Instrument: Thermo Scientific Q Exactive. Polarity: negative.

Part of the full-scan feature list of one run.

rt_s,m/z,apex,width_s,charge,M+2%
1145,152.072,1.4e4,58,-,-
1146,141.071,6.8e4,6,-,-
1146,154.941,3.1e4,5,-,-
1146,94.951,2.6e4,5,-,-
1147,118.993,2.9e4,16,-,-
1147,197.093,1.7e4,29,-,-
1149,141.070,7.6e4,12,-,-
1149,83.049,4.3e4,35,-,-
1150,172.106,1.6e4,45,-,-
1150,83.001,3.8e4,9,-,-
1150,98.967,1.4e4,41,-,-
1150,225.062,1.4e4,17,-,-
1151,201.020,1.5e4,15,-,-
1153,140.963,7.3e4,10,-,-
1153,102.064,1.7e4,96,-,-
1153,285.134,1.6e4,22,-,-
1153,298.247,1.6e4,74,-,-
1153,331.140,1.4e4,8,-,-
1153,304.994,1.4e4,20,-,-
1154,285.271,1.6e4,72,-,-
1157,96.960,1.5e4,12,-,-
1157,199.061,1.5e4,10,-,-
1157,155.035,1.4e4,4,-,-
1160,155.064,3.1e4,5,-,-
1160,95.011,2.2e4,5,-,-
1161,154.087,1.6e4,33,-,-
1162,78.959,1.5e4,17,-,-
1162,83.049,4.1e4,10,-,-
1162,119.077,2.7e4,5,-,-
1164,119.061,1.4e4,8,-,-
1164,389.218,1.5e4,36,-,-
1166,173.957,1.4e4,19,-,-
1166,219.175,1.5e4,69,-,-
1166,140.036,1.4e4,12,-,-
1167,139.023,1.5e4,28,-,-
1167,393.213,1.5e4,51,-,-
1167,357.192,1.6e4,93,-,-
1167,130.051,1.5e4,36,-,-
1168,201.020,1.5e4,15,-,-
1169,321.192,1.5e4,20,-,-
1169,345.155,1.5e4,39,-,-
1170,197.093,1.5e4,35,-,-
1171,83.050,2.4e4,13,-,-
1171,164.072,1.5e4,6,-,-
1172,315.254,1.6e4,123,-,-
1172,181.035,1.4e4,12,-,-
1173,141.071,7.9e4,8,-,-
1173,165.092,1.6e4,122,-,-
1173,239.129,1.5e4,47,-,-
1173,331.140,1.4e4,13,-,-
1174,119.061,1.4e4,6,-,-
1175,83.050,3.2e4,3,-,-
1176,140.963,8.8e4,4,-,-
1176,83.001,4.5e4,28,-,-
1176,118.993,3.2e4,27,-,-
1176,127.059,1.4e4,22,-,-
1177,241.001,1.4e4,3,-,-
1178,141.070,9.0e4,4,-,-
1179,260.122,1.5e4,61,-,-
1180,83.049,3.1e4,5,-,-
1181,303.181,1.4e4,6,-,-
1182,118.994,3.3e4,10,-,-
1182,359.171,1.6e4,91,-,-
1182,140.964,9.4e4,10,-,-
1182,83.001,4.3e4,10,-,-
1185,241.001,1.4e4,4,-,-
1185,157.872,1.6e4,20,-,-
1188,401.218,1.4e4,8,-,-
1188,220.873,1.4e4,15,-,-
1189,83.001,3.6e4,4,-,-
1190,157.872,1.4e4,5,-,-
1191,141.071,9.8e4,8,-,-
1191,83.049,4.2e4,8,-,-
1194,157.872,1.5e4,4,-,-
1197,140.963,1.0e5,3,-,-
1199,141.071,8.5e4,4,-,-
